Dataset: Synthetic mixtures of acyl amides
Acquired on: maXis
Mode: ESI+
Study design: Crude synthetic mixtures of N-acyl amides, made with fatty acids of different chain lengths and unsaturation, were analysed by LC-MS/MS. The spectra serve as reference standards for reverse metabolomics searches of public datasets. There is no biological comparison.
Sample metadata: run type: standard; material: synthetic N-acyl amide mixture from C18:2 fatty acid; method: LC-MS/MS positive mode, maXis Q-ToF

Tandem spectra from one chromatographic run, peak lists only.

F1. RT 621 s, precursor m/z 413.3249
111.0433; 24 / 121.0617; 52 / 123.0384; 64 / 123.0787; 28 / 181.0829; 62 / 193.0842; 49 / 209.0764; 104 / 211.0942; 27 / 223.0963; 57 / 255.1134; 24 / 295.1549; 29 / 411.2427; 27 / 413.3235; 1000.

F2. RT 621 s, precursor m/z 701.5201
88.1130; 40 / 123.0412; 58 / 137.0586; 46 / 181.0824; 33 / 193.0836; 28 / 197.0785; 106 / 209.0750; 68 / 217.1934; 28 / 223.0942; 34 / 237.1095; 50 / 253.1015; 43 / 253.1405; 28 / 255.1183; 44 / 259.2035; 91 / 267.1173; 50 / 269.1335; 27 / 271.1168; 26 / 279.1561; 33 / 283.1134; 32 / 293.1371; 27 / 323.1489; 30 / 329.1580; 44 / 341.1658; 40 / 348.2545; 34 / 367.1721; 34 / 383.1978; 27 / 384.2460; 47 / 385.1781; 31 / 386.2339; 43 / 388.2516; 29 / 397.1847; 28 / 698.6513; 61 / 699.3458; 49 / 699.4054; 28 / 699.5899; 50 / 701.5211; 1000.

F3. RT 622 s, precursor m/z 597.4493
123.0406; 87 / 181.0837; 56 / 195.0987; 32 / 197.0793; 32 / 209.0773; 37 / 237.1129; 45 / 253.1441; 34 / 279.1201; 31 / 295.1190; 33 / 295.1499; 41 / 303.2275; 32 / 317.2101; 1000 / 318.2141; 216 / 323.1475; 46 / 335.2191; 31 / 386.3039; 126 / 526.4231; 63 / 595.3083; 42 / 597.4504; 926.

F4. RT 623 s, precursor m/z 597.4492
123.0418; 73 / 137.0588; 31 / 163.0752; 31 / 181.0870; 49 / 237.1105; 49 / 295.1510; 59 / 299.1958; 32 / 303.2296; 57 / 317.2081; 1000 / 318.2132; 219 / 319.2171; 35 / 497.3553; 42 / 526.4260; 48 / 597.4498; 979.

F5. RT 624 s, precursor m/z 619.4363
123.0389; 26 / 163.1116; 18 / 181.0811; 17 / 195.0996; 17 / 209.0789; 18 / 223.0924; 11 / 235.0960; 11 / 237.1093; 18 / 251.1273; 12 / 255.1136; 13 / 291.1585; 13 / 311.1501; 11 / 325.2132; 144 / 326.2140; 27 / 327.1425; 20 / 329.1588; 19 / 331.9548; 17 / 336.3200; 16 / 339.1906; 109 / 340.1989; 22 / 341.1567; 13 / 343.1801; 10 / 353.3520; 65 / 365.1729; 11 / 477.9897; 20 / 540.0088; 38 / 541.0065; 11 / 558.0140; 25 / 616.5350; 17 / 617.3387; 20 / 617.4271; 27 / 617.4813; 22 / 617.5535; 11 / 619.4376; 1000.

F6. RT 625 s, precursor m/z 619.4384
109.1011; 15 / 123.0420; 15 / 177.0892; 13 / 179.1035; 24 / 181.0807; 25 / 193.0859; 23 / 195.1004; 23 / 197.0782; 17 / 209.0810; 18 / 221.1161; 16 / 223.0903; 19 / 237.1090; 20 / 238.1095; 14 / 255.1244; 16 / 267.1184; 14 / 295.1188; 18 / 325.1689; 14 / 325.2132; 148 / 326.2091; 16 / 335.1876; 19 / 336.3288; 23 / 337.3341; 16 / 339.1928; 109 / 340.1945; 37 / 349.1997; 21 / 353.3524; 58 / 354.3540; 16 / 393.9675; 14 / 477.9988; 16 / 540.0104; 42 / 558.0207; 21 / 616.5358; 14 / 617.3326; 18 / 617.4194; 42 / 617.4568; 26 / 619.4380; 1000.

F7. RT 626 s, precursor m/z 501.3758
123.0411; 50 / 137.0559; 17 / 179.0731; 15 / 181.0842; 40 / 182.0834; 13 / 183.0615; 18 / 193.0795; 15 / 195.1005; 17 / 197.0788; 24 / 223.0930; 23 / 235.1327; 17 / 237.1051; 13 / 238.1096; 16 / 253.1035; 11 / 253.1425; 15 / 255.1171; 31 / 257.1056; 13 / 267.1230; 26 / 295.1512; 14 / 369.1921; 16 / 445.3268; 12 / 499.2542; 20 / 499.3499; 20 / 501.3775; 1000.

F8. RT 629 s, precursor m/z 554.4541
123.0421; 344 / 137.0575; 210 / 147.1179; 97 / 177.0877; 69 / 181.0834; 176 / 193.0837; 170 / 195.0956; 166 / 209.0779; 116 / 211.0941; 67 / 221.1122; 86 / 223.0940; 105 / 235.1313; 95 / 237.1105; 221 / 251.0922; 132 / 251.1275; 97 / 253.1065; 79 / 255.1203; 75 / 263.1277; 85 / 267.1199; 121 / 274.2136; 816 / 275.2141; 109 / 283.1132; 98 / 293.1345; 83 / 295.1147; 75 / 307.1520; 108 / 311.1472; 124 / 311.1772; 70 / 323.1449; 69 / 335.1941; 68 / 337.1264; 78 / 339.1457; 69 / 364.3221; 103 / 551.4891; 110 / 552.2867; 67 / 552.5024; 108 / 554.4559; 1000.

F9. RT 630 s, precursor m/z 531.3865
123.0411; 18 / 137.0564; 14 / 179.1061; 12 / 181.0840; 16 / 197.0758; 14 / 235.1273; 12 / 237.1068; 19 / 252.2321; 62 / 528.4392; 21 / 529.3739; 18 / 529.4604; 377 / 531.3864; 1000.

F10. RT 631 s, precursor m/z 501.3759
123.0417; 43 / 137.0573; 16 / 165.0520; 20 / 179.0678; 20 / 179.1059; 14 / 181.0827; 34 / 183.0635; 11 / 195.0988; 26 / 197.0776; 19 / 209.0797; 15 / 221.1115; 13 / 223.0965; 19 / 237.1082; 38 / 239.0973; 16 / 239.1308; 15 / 253.1105; 12 / 253.1410; 12 / 255.1217; 26 / 267.1193; 12 / 279.1607; 11 / 295.1546; 21 / 309.1472; 12 / 311.1411; 17 / 327.1399; 14 / 333.1672; 13 / 351.2076; 12 / 369.1875; 28 / 499.2859; 15 / 499.3659; 15 / 501.3770; 1000.

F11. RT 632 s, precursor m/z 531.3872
121.0649; 7 / 123.0404; 20 / 137.0595; 17 / 156.1366; 8 / 179.0668; 11 / 181.0801; 17 / 193.0830; 14 / 195.0970; 14 / 197.0740; 14 / 209.0783; 11 / 209.1116; 8 / 211.0933; 8 / 223.0902; 8 / 235.1298; 8 / 237.1452; 9 / 252.2314; 16 / 253.1441; 14 / 253.2427; 7 / 255.1205; 21 / 271.1124; 12 / 283.1212; 7 / 325.1655; 7 / 365.1974; 7 / 397.1556; 7 / 403.1974; 10 / 528.4385; 10 / 529.2623; 7 / 529.3673; 20 / 529.4579; 180 / 531.3867; 1000.

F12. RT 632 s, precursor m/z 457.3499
121.0639; 27 / 123.0410; 51 / 137.0547; 28 / 139.0717; 15 / 151.0704; 24 / 163.0758; 20 / 165.0501; 25 / 167.0680; 18 / 177.0880; 28 / 179.0675; 18 / 181.0824; 45 / 183.0642; 19 / 193.0843; 29 / 195.0978; 21 / 197.0781; 26 / 209.0816; 36 / 209.1146; 18 / 221.1199; 19 / 237.1086; 22 / 251.1240; 18 / 253.1401; 24 / 255.1187; 23 / 261.1314; 30 / 267.1191; 37 / 269.1391; 25 / 295.1120; 17 / 327.1784; 17 / 401.2218; 17 / 401.3117; 21 / 455.2213; 19 / 455.3341; 18 / 457.3489; 1000.

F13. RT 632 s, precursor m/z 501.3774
109.1013; 14 / 123.0396; 32 / 137.0575; 16 / 151.0757; 13 / 163.0729; 15 / 179.1064; 16 / 181.0842; 39 / 182.0876; 13 / 183.0624; 16 / 195.0637; 12 / 195.0980; 19 / 197.0782; 22 / 209.0814; 23 / 211.1341; 16 / 223.0949; 36 / 235.1306; 18 / 237.1099; 46 / 239.0887; 28 / 251.1266; 14 / 253.1023; 29 / 267.1175; 18 / 277.1432; 14 / 295.1552; 22 / 313.1268; 12 / 319.1339; 12 / 335.1473; 12 / 445.3354; 13 / 498.2722; 15 / 499.2494; 16 / 501.3771; 1000.

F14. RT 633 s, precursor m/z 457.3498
121.0598; 29 / 123.0412; 107 / 137.0591; 52 / 153.0486; 17 / 165.0509; 29 / 177.0928; 17 / 179.0680; 46 / 183.0625; 30 / 193.0832; 38 / 195.1025; 15 / 197.0781; 22 / 209.0794; 39 / 210.0839; 16 / 221.1170; 17 / 223.0923; 16 / 225.0734; 14 / 237.1113; 20 / 251.0963; 15 / 251.1257; 27 / 255.1154; 24 / 265.1039; 25 / 267.1212; 25 / 269.1374; 16 / 283.1171; 17 / 295.1481; 22 / 389.2736; 14 / 455.3368; 22 / 457.3503; 1000.

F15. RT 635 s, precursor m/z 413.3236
121.0619; 26 / 123.0422; 67 / 161.0894; 27 / 163.0749; 21 / 177.0856; 23 / 181.0825; 49 / 183.0605; 21 / 193.0799; 21 / 197.0806; 30 / 209.0782; 110 / 221.1138; 29 / 223.0941; 35 / 237.1066; 38 / 255.1153; 27 / 267.1234; 26 / 279.1525; 25 / 411.2004; 24 / 413.3248; 1000.

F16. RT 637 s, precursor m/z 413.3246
121.0605; 24 / 123.0416; 89 / 123.0779; 20 / 125.0191; 24 / 153.0538; 25 / 155.0665; 23 / 181.0866; 32 / 183.0619; 25 / 209.0786; 54 / 223.0938; 41 / 237.1097; 25 / 251.0893; 21 / 269.1046; 19 / 281.1409; 18 / 411.2407; 21 / 413.3248; 1000.

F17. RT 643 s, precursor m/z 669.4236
80.9484; 194 / 123.0412; 232 / 137.0574; 98 / 163.0721; 87 / 179.0666; 86 / 181.0861; 142 / 195.1006; 107 / 209.0800; 153 / 237.1129; 129 / 251.1277; 114 / 255.1190; 119 / 295.1559; 81 / 309.2416; 265 / 311.1469; 105 / 321.1805; 95 / 323.1442; 125 / 325.2121; 708 / 326.2178; 223 / 331.2227; 245 / 339.1965; 114 / 351.1800; 95 / 353.2077; 1000 / 354.2123; 279 / 371.2168; 364 / 372.2229; 107 / 386.3046; 218 / 387.3036; 182 / 389.1889; 121 / 601.4269; 122 / 611.4669; 118 / 612.4709; 121 / 633.4480; 645 / 634.4459; 230 / 666.5435; 243 / 667.5410; 185 / 669.4325; 249.

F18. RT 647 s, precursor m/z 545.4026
123.0398; 25 / 124.0489; 11 / 137.0566; 10 / 177.0860; 17 / 181.0828; 33 / 182.0875; 12 / 193.0828; 18 / 195.0985; 13 / 197.0791; 29 / 205.0836; 10 / 209.0840; 14 / 237.1055; 14 / 238.1235; 10 / 255.1261; 13 / 267.1215; 24 / 271.1134; 11 / 283.1161; 21 / 339.1553; 10 / 349.1699; 11 / 487.3441; 11 / 542.4161; 10 / 543.2043; 10 / 543.2551; 18 / 543.3008; 25 / 543.3730; 15 / 543.4359; 38 / 543.4730; 28 / 545.4026; 1000.

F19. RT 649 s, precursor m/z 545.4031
123.0420; 35 / 137.0578; 15 / 151.0743; 16 / 179.0679; 15 / 181.0836; 28 / 197.0807; 20 / 205.0835; 13 / 209.0756; 17 / 223.0940; 24 / 237.1065; 26 / 239.0877; 14 / 265.1064; 14 / 283.1225; 12 / 293.1279; 18 / 397.2108; 13 / 487.3878; 18 / 543.2932; 22 / 543.3414; 17 / 543.4013; 31 / 543.4780; 34 / 545.4019; 1000.

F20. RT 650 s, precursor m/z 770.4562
121.0647; 43 / 123.0410; 37 / 144.0800; 208 / 145.0828; 34 / 161.1058; 42 / 197.0798; 32 / 317.2081; 46 / 339.2442; 48 / 368.2921; 610 / 369.2956; 139 / 386.2999; 58 / 404.2700; 37 / 418.2704; 1000 / 419.2756; 271 / 420.3076; 48 / 436.2807; 107 / 437.3145; 105 / 454.2477; 59 / 455.2479; 33 / 662.5103; 186 / 663.5160; 62 / 698.5040; 436 / 699.5088; 183 / 700.4804; 45 / 700.5137; 64 / 734.4728; 126 / 735.4741; 36 / 736.4636; 37 / 770.4525; 32.

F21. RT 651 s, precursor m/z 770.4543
123.0407; 53 / 144.0799; 465 / 145.0841; 59 / 161.1078; 78 / 175.1465; 43 / 209.0797; 53 / 259.2043; 56 / 317.2092; 83 / 353.1883; 49 / 368.2924; 792 / 369.2967; 170 / 386.3034; 162 / 387.3099; 40 / 396.2882; 39 / 402.2783; 53 / 404.2710; 83 / 418.2706; 1000 / 419.2759; 329 / 419.3039; 303 / 420.3050; 110 / 436.2837; 189 / 437.3149; 249 / 438.3190; 84 / 454.2476; 132 / 455.2485; 45 / 455.2837; 46 / 662.5090; 326 / 663.5115; 124 / 698.5065; 598 / 699.5157; 242 / 700.4869; 86 / 734.4829; 105 / 735.4747; 58 / 736.4703; 82 / 767.7148; 61 / 770.4505; 46.

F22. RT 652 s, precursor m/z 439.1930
121.0630; 147 / 123.0419; 1000 / 137.0556; 337 / 153.0489; 142 / 163.0724; 276 / 164.0787; 267 / 177.0907; 243 / 179.0663; 206 / 179.1026; 193 / 181.0842; 352 / 193.0824; 192 / 195.0981; 158 / 207.0966; 206 / 209.0797; 783 / 210.0798; 182 / 221.1144; 295 / 223.0944; 149 / 233.1508; 169 / 235.1312; 287 / 237.1104; 372 / 249.1072; 282 / 251.0888; 182 / 251.1244; 523 / 253.1035; 204 / 253.1425; 147 / 263.1271; 203 / 267.1193; 311 / 281.1062; 146 / 291.1923; 179 / 293.1419; 192 / 295.1441; 155 / 307.1500; 197 / 311.1414; 179 / 351.1768; 175 / 437.2360; 668 / 439.1923; 188.

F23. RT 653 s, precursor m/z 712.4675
121.0639; 60 / 123.0414; 33 / 138.0915; 32 / 175.1470; 32 / 197.0805; 30 / 209.0768; 32 / 346.3077; 40 / 348.3310; 33 / 396.2511; 1000 / 397.2536; 256 / 398.2652; 152 / 399.2659; 54 / 400.2807; 44 / 414.2625; 40 / 432.2295; 166 / 433.2329; 48 / 434.2361; 107 / 680.5206; 42 / 712.4669; 134.

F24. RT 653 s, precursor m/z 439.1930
121.0609; 251 / 123.0414; 1000 / 137.0556; 349 / 163.0727; 339 / 165.0569; 154 / 177.0893; 163 / 179.0687; 248 / 179.1043; 194 / 181.0857; 758 / 193.0859; 293 / 195.0978; 230 / 197.0754; 166 / 205.0864; 146 / 207.0979; 210 / 209.0771; 554 / 223.0930; 194 / 235.0921; 202 / 235.1293; 136 / 237.1125; 400 / 249.1159; 136 / 251.0913; 262 / 251.1248; 394 / 253.1057; 264 / 263.1257; 157 / 265.1052; 179 / 267.1219; 170 / 279.1585; 224 / 293.1368; 218 / 307.1592; 157 / 309.1258; 142 / 311.1495; 261 / 353.1938; 146 / 367.2009; 170 / 377.1986; 158 / 379.2122; 139 / 437.2232; 528.

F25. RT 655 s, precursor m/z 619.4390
95.0860; 10 / 123.0422; 19 / 123.1147; 9 / 137.0552; 14 / 163.0744; 20 / 181.0828; 22 / 193.0815; 14 / 197.0790; 17 / 207.1386; 9 / 209.0771; 10 / 223.0928; 24 / 237.1113; 12 / 255.1200; 12 / 263.0996; 9 / 267.1169; 11 / 277.1830; 10 / 295.1484; 17 / 307.1146; 10 / 311.1504; 10 / 321.1621; 10 / 327.1732; 10 / 331.1527; 11 / 336.3232; 9 / 353.3547; 14 / 381.1900; 10 / 501.3767; 10 / 540.0061; 22 / 558.4918; 11 / 616.4731; 12 / 616.5372; 12 / 617.2867; 10 / 617.3469; 12 / 617.3943; 26 / 617.4982; 28 / 617.5488; 10 / 619.4399; 1000.

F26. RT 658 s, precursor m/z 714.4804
116.0704; 91 / 121.0637; 59 / 123.0401; 48 / 138.0907; 57 / 223.0955; 38 / 237.1081; 40 / 299.1961; 38 / 346.3073; 31 / 376.2821; 70 / 396.2498; 1000 / 397.2552; 311 / 398.2671; 526 / 399.2722; 122 / 414.2651; 31 / 432.2286; 337 / 433.2321; 97 / 434.2240; 142 / 678.5092; 213 / 679.5094; 87 / 712.4711; 91 / 714.4780; 75.

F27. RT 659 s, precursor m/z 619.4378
123.0414; 35 / 151.0790; 10 / 177.0893; 13 / 179.1060; 10 / 181.0846; 29 / 195.0983; 10 / 197.0783; 19 / 209.0776; 17 / 233.1175; 12 / 237.1099; 22 / 253.1036; 14 / 279.1688; 9 / 291.1618; 9 / 295.1480; 16 / 299.2000; 13 / 300.2069; 14 / 305.1304; 9 / 307.1490; 13 / 313.1617; 10 / 317.2043; 13 / 329.1564; 28 / 330.1623; 12 / 335.2005; 9 / 353.3543; 29 / 540.0052; 14 / 557.3257; 9 / 559.4217; 13 / 616.5309; 9 / 617.3289; 16 / 617.4135; 28 / 617.4748; 25 / 617.5257; 15 / 619.4385; 1000.

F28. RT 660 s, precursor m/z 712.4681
121.0640; 47 / 123.0410; 43 / 138.0901; 43 / 195.0991; 33 / 396.2513; 1000 / 397.2549; 269 / 398.2665; 229 / 432.2270; 272 / 433.2326; 63 / 434.2261; 92 / 678.5074; 70 / 709.5096; 40 / 712.4684; 136.

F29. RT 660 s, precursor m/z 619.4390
123.0420; 35 / 179.0599; 11 / 181.0819; 19 / 183.0651; 14 / 193.0831; 18 / 197.0772; 29 / 209.0753; 21 / 211.0986; 18 / 221.1514; 12 / 247.0959; 10 / 251.1205; 12 / 253.1049; 19 / 265.1043; 11 / 295.1519; 14 / 299.1993; 31 / 300.2018; 16 / 307.1478; 11 / 307.1923; 11 / 313.1607; 11 / 319.1879; 15 / 329.1596; 21 / 335.1820; 11 / 337.1725; 11 / 349.1589; 12 / 351.1803; 11 / 353.3552; 27 / 393.9603; 13 / 540.0055; 29 / 560.4636; 13 / 616.4492; 16 / 616.5365; 17 / 617.3195; 14 / 617.4219; 32 / 617.4720; 30 / 617.5377; 15 / 619.4386; 1000.

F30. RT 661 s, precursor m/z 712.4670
123.0406; 33 / 396.2523; 1000 / 397.2538; 214 / 398.2647; 154 / 399.2695; 37 / 432.2288; 238 / 433.2323; 55 / 434.2260; 73 / 678.5047; 73 / 712.4688; 89.
